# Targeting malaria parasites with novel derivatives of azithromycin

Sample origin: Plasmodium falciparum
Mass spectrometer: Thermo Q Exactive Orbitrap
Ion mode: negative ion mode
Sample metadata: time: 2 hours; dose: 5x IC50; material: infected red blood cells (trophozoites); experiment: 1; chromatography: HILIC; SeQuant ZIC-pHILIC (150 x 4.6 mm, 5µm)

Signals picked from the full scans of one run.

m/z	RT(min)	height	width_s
100.986	24.63	1.8e5	10
96.970	24.66	2.3e5	5
90.971	24.73	2.7e5	32
96.970	24.75	2.3e5	4
96.970	24.82	2.4e5	12
100.986	24.82	1.8e5	13
96.960	24.87	1.0e5	5
292.869	24.97	4.8e4	149
100.986	24.99	1.9e5	28
96.970	25.02	2.1e5	11
226.896	25.04	5.6e4	239
90.971	25.14	2.8e5	21
96.960	25.49	9.6e4	41
96.970	25.54	2.1e5	43
100.986	25.54	1.8e5	8
94.981	25.76	7.9e4	40
100.986	25.83	1.8e5	23
96.970	25.92	1.8e5	6
100.986	26.07	1.8e5	9
96.970	26.07	1.6e5	6
164.940	26.09	7.9e4	183
96.970	26.17	1.7e5	9
148.962	26.33	7.0e4	253
96.960	26.35	9.0e4	17
96.970	26.43	1.5e5	39
190.919	26.52	1.2e5	193
232.896	26.54	6.0e4	190
96.960	26.67	7.8e4	8
134.961	26.69	5.8e4	244
90.972	26.76	2.7e5	4
256.891	26.78	1.9e5	184
188.954	27.02	6.0e4	158
100.986	27.03	2.2e5	41
94.981	27.05	7.6e4	58
322.862	27.05	7.0e4	98
96.970	27.09	1.2e5	12
90.971	27.10	2.8e5	8
100.986	27.15	2.3e5	7
252.893	27.15	5.5e4	88
280.906	27.17	4.7e4	76
296.884	27.17	3.8e4	111
388.834	27.19	4.7e4	37
362.855	27.22	3.5e4	50
90.971	27.24	2.3e5	14
288.886	27.26	9.7e4	12
346.846	27.26	5.5e4	23
247.912	27.26	4.3e4	10
428.827	27.26	4.1e4	15
305.875	27.26	3.8e4	18
394.851	27.28	1.0e5	14
235.905	27.28	9.9e4	21
255.901	27.28	9.7e4	10
306.898	27.28	8.6e4	29
180.959	27.28	7.4e4	50
202.919	27.28	5.2e4	27
244.905	27.28	5.0e4	56
285.878	27.28	4.9e4	23
308.883	27.28	4.2e4	10
291.895	27.28	4.1e4	7
338.860	27.28	3.9e4	10
227.916	27.28	3.9e4	20
328.879	27.29	1.8e5	15
262.908	27.29	1.6e5	23
246.930	27.29	6.5e4	16
434.844	27.31	4.1e4	13
136.052	27.36	3.6e4	10
109.041	27.38	3.8e4	12
140.978	27.40	1.6e5	46
206.950	27.41	2.3e5	36
312.915	27.41	6.2e4	27
204.914	27.41	5.7e4	19
225.117	27.43	5.1e4	9
96.970	27.44	2.3e5	13
400.868	27.44	5.2e4	20
272.922	27.44	4.2e4	20
184.968	27.46	2.4e5	44
162.960	27.46	1.8e5	27
224.916	27.46	1.4e5	25
294.904	27.46	8.9e4	29
236.106	27.46	8.1e4	21
91.022	27.46	4.9e4	11
228.932	27.48	2.8e5	31
294.180	27.48	2.1e5	21
158.944	27.48	1.3e5	26
264.909	27.48	6.6e4	22
137.036	27.49	4.4e4	15
548.312	27.49	4.3e4	9
216.981	27.51	6.2e4	5
140.919	27.51	4.5e4	6
118.952	27.51	4.3e4	21
121.030	27.53	1.2e5	31
307.085	27.53	8.5e4	10
305.087	27.53	8.0e4	10
142.917	27.53	4.2e4	7
222.086	27.53	3.4e4	7
171.139	27.54	7.6e4	22
290.030	27.56	7.2e4	21
170.997	27.56	6.3e4	11
172.958	27.56	6.2e4	5
185.155	27.56	5.5e4	10
